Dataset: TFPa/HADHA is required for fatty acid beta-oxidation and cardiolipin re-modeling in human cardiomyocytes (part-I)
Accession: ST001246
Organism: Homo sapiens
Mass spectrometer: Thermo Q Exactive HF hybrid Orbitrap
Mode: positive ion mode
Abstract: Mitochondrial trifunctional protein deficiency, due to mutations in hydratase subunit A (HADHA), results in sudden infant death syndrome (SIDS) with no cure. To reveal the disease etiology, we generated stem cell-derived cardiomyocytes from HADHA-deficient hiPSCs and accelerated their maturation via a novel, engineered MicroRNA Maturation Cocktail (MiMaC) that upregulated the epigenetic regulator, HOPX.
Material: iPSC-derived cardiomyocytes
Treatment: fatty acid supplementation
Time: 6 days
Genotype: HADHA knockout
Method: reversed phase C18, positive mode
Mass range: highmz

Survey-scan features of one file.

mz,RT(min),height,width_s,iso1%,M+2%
1638.101,5.13,1.4e5,3,69,-
1636.098,5.13,1.3e5,6,-,-
1866.263,5.13,1.3e5,3,106,-
1513.045,5.13,1.2e5,2,-,-
1599.594,5.13,9.4e4,5,81,69
1440.037,5.13,8.8e4,3,-,-
1987.369,5.13,8.8e4,5,-,-
1480.041,5.13,8.7e4,3,83,-
1604.594,5.13,8.6e4,2,-,-
1980.362,5.13,7.4e4,6,-,-
1614.588,5.13,7.3e4,6,123,-
1611.586,5.13,7.2e4,3,-,-
1217.787,5.13,7.1e4,3,-,-
1608.599,5.13,6.9e4,6,-,-
1622.589,5.13,6.3e4,4,-,-
1626.579,5.13,5.7e4,5,-,-
1672.070,5.14,1.4e5,3,69,65
1257.786,5.14,1.3e5,6,72,-
1676.091,5.14,1.2e5,6,-,-
1590.574,5.14,7.3e4,5,-,-
1588.597,5.14,5.2e4,5,-,-
1632.580,5.14,5.0e4,5,-,-
1608.134,5.15,3.1e5,3,80,-
1502.145,5.15,2.7e5,4,74,-
1994.355,5.15,1.1e5,6,-,-
1952.321,5.15,1.0e5,2,-,-
1994.861,5.15,8.8e4,3,90,-
1795.239,5.15,6.9e4,2,-,-
1668.109,5.15,6.3e4,6,-,-
1989.376,5.15,6.3e4,3,-,-
1618.065,5.15,5.2e4,4,-,-
1694.051,5.15,5.0e4,3,100,-
1606.597,5.15,4.5e4,5,-,-
1566.128,5.16,4.2e5,5,-,-
1646.135,5.16,1.8e5,3,86,70
1571.062,5.16,1.4e5,3,-,-
1986.863,5.16,1.1e5,5,-,-
1280.787,5.16,9.7e4,4,-,-
1983.861,5.16,9.5e4,6,93,-
1983.344,5.16,9.3e4,6,-,-
1973.361,5.16,9.2e4,6,123,-
1939.359,5.16,9.0e4,3,66,-
1578.573,5.16,8.9e4,4,-,-
1603.576,5.16,8.0e4,5,-,-
1969.851,5.16,7.9e4,3,-,-
1927.861,5.16,7.8e4,2,-,-
1623.580,5.16,7.8e4,4,93,-
1562.577,5.16,7.5e4,3,-,-
1949.846,5.16,6.6e4,3,128,-
1610.589,5.16,6.0e4,4,-,-
1478.053,5.16,6.0e4,2,-,-
1914.357,5.16,5.8e4,6,-,-
1954.845,5.16,5.7e4,3,-,-
1957.347,5.16,5.6e4,4,-,-
1540.583,5.16,4.9e4,3,-,-
1926.366,5.16,4.0e4,2,-,-
1539.065,5.16,2.0e5,5,-,-
1600.043,5.16,1.9e5,3,104,-
1616.149,5.16,9.9e4,3,96,-
1467.055,5.16,9.6e4,7,60,-
1591.582,5.16,8.3e4,6,67,-
1962.372,5.16,8.1e4,4,-,-
1610.178,5.16,7.5e4,3,111,-
1957.864,5.16,6.5e4,4,-,-
1965.366,5.16,6.2e4,4,-,-
1989.349,5.16,6.0e4,5,-,-
1941.877,5.16,5.9e4,2,-,-
1989.852,5.16,5.8e4,3,78,-
1619.576,5.16,5.2e4,2,-,-
1991.363,5.17,9.3e4,5,-,-
1949.358,5.17,8.9e4,3,-,-
1976.375,5.17,8.8e4,4,-,-
1971.848,5.17,8.4e4,3,-,-
1529.041,5.17,8.0e4,2,-,-
1543.578,5.17,7.4e4,2,-,-
1580.583,5.17,6.9e4,4,84,-
1576.607,5.17,6.6e4,3,90,-
1956.372,5.17,6.2e4,2,-,-
1583.576,5.17,6.1e4,4,-,-
1617.583,5.17,5.2e4,6,-,-
1545.604,5.17,3.6e4,4,-,-
1583.147,5.18,3.9e5,3,-,-
1597.087,5.18,1.6e5,3,-,-
1279.785,5.18,1.6e5,4,-,-
1986.361,5.18,1.1e5,7,-,-
1589.597,5.18,9.2e4,3,-,-
1586.588,5.18,8.6e4,3,101,-
1996.358,5.18,8.1e4,5,-,-
1602.580,5.18,6.7e4,5,-,-
1659.125,5.18,6.6e4,3,-,-
1594.579,5.18,6.6e4,4,111,-
1981.351,5.18,6.5e4,3,-,-
1574.600,5.18,6.2e4,3,-,-
1941.364,5.18,6.1e4,4,-,-
1923.861,5.18,5.9e4,3,102,-
1551.589,5.18,5.3e4,4,-,-
1932.866,5.18,5.2e4,3,-,-
1216.821,5.18,4.8e4,4,-,-
1585.610,5.18,4.5e4,2,-,-
1661.076,5.18,4.4e4,3,-,-
1696.059,5.18,4.0e4,4,-,-
1220.321,5.18,3.9e4,3,-,-
1604.090,5.18,1.8e5,2,-,-
1624.036,5.18,7.2e4,2,-,-
1557.623,5.18,6.4e4,2,-,-
1616.608,5.18,5.9e4,6,-,-
1462.137,5.18,5.7e4,3,-,-
1988.892,5.18,5.4e4,1,-,-
1281.792,5.18,4.8e4,4,-,-
1570.590,5.18,4.5e4,2,-,-
1675.084,5.19,1.3e5,6,-,-
1617.068,5.19,7.8e4,4,-,-
1626.600,5.19,6.2e4,3,177,-
1629.599,5.19,6.1e4,2,-,-
1243.807,5.19,6.1e4,2,-,-
1670.109,5.19,5.7e4,6,-,-
1657.587,5.19,3.9e4,3,-,-
1676.597,5.20,4.0e4,2,-,-
1661.591,5.20,3.7e4,2,-,-
1686.096,5.20,6.6e4,1,110,84
1672.606,5.20,4.2e4,2,-,-
1586.193,5.21,4.1e5,3,-,-
1632.116,5.21,3.9e5,3,59,21
1261.815,5.21,3.8e5,4,77,34
1657.150,5.21,3.7e5,3,87,-
1679.140,5.21,3.1e5,2,82,79
1725.109,5.21,2.4e5,2,101,97
1677.099,5.21,2.3e5,3,98,-
1461.146,5.21,1.4e5,4,-,-
1663.116,5.21,1.3e5,3,-,-
1283.796,5.21,1.3e5,3,80,-
1701.097,5.21,1.2e5,2,114,-
1575.153,5.21,1.2e5,2,-,-
1721.160,5.21,9.1e4,3,-,-
1747.087,5.21,9.1e4,2,100,89
1699.065,5.21,8.1e4,2,108,-
1691.141,5.21,7.3e4,1,-,-
1661.113,5.21,7.2e4,2,-,-
1717.121,5.21,5.7e4,2,99,100
1671.109,5.21,4.7e4,2,-,-
1701.607,5.21,4.4e4,2,320,-
1769.077,5.21,4.2e4,1,-,-
1743.125,5.21,4.1e4,2,133,-
1712.117,5.21,4.0e4,2,-,-
1682.609,5.21,3.6e4,1,-,-
1683.178,5.22,2.9e5,2,103,48
1664.134,5.22,2.4e5,3,84,54
1628.206,5.22,2.1e5,3,115,-
1804.166,5.22,1.9e5,2,100,54
1795.182,5.22,1.4e5,2,115,71
1695.141,5.22,1.3e5,2,85,-
1822.111,5.22,1.2e5,2,98,56
1609.155,5.22,8.9e4,2,-,-
1670.204,5.22,8.8e4,2,-,-
1826.150,5.22,7.4e4,2,135,78
1845.105,5.22,6.8e4,1,-,-
1675.170,5.22,6.1e4,3,-,-
1627.171,5.22,6.0e4,2,-,-
1612.196,5.22,5.6e4,2,116,-
1610.631,5.22,4.0e4,1,-,-
1669.181,5.22,6.2e4,2,-,-
1673.158,5.23,1.6e5,3,-,-
1654.220,5.23,1.4e5,2,102,48
1551.115,5.23,7.4e4,2,-,-
1560.635,5.23,5.3e4,2,-,-
1570.640,5.23,5.0e4,2,-,-
1549.204,5.23,1.8e5,3,-,-
1699.178,5.23,1.6e5,4,-,-
1571.631,5.23,7.8e4,1,-,-
1843.405,5.23,5.8e4,3,-,-
1639.116,5.24,4.2e5,5,96,55
1477.607,5.24,2.5e5,2,65,-
1470.662,5.24,1.5e5,2,-,-
1533.099,5.24,1.2e5,2,-,-
1440.042,5.24,1.1e5,2,-,-
1842.918,5.24,1.1e5,2,-,-
1405.111,5.24,1.1e5,2,87,-
1701.179,5.24,7.0e4,2,-,-
1483.080,5.25,3.3e5,2,-,-
1442.096,5.25,2.2e5,3,108,49
1551.218,5.25,2.1e5,2,-,-
1630.214,5.25,1.7e5,3,87,-
1828.384,5.25,1.5e5,2,118,-
1839.371,5.25,1.2e5,2,-,-
1557.191,5.25,1.2e5,4,-,-
1466.617,5.25,1.1e5,2,-,-
1615.202,5.25,7.4e4,3,-,-
1510.657,5.25,6.3e4,2,-,-
1563.081,5.26,3.3e5,2,-,-
1398.027,5.26,2.4e5,5,87,-
1836.837,5.26,1.7e5,2,-,-
1474.572,5.26,1.7e5,3,35,-
1867.866,5.26,1.3e5,2,-,-
1556.090,5.27,4.0e5,3,107,-
1836.329,5.27,2.8e5,2,51,-
1821.292,5.27,2.8e5,2,119,-
1821.798,5.27,2.7e5,3,122,-
1847.328,5.27,1.2e5,3,-,-
1619.181,5.27,1.0e5,2,-,-
1513.061,5.27,9.7e4,4,125,-
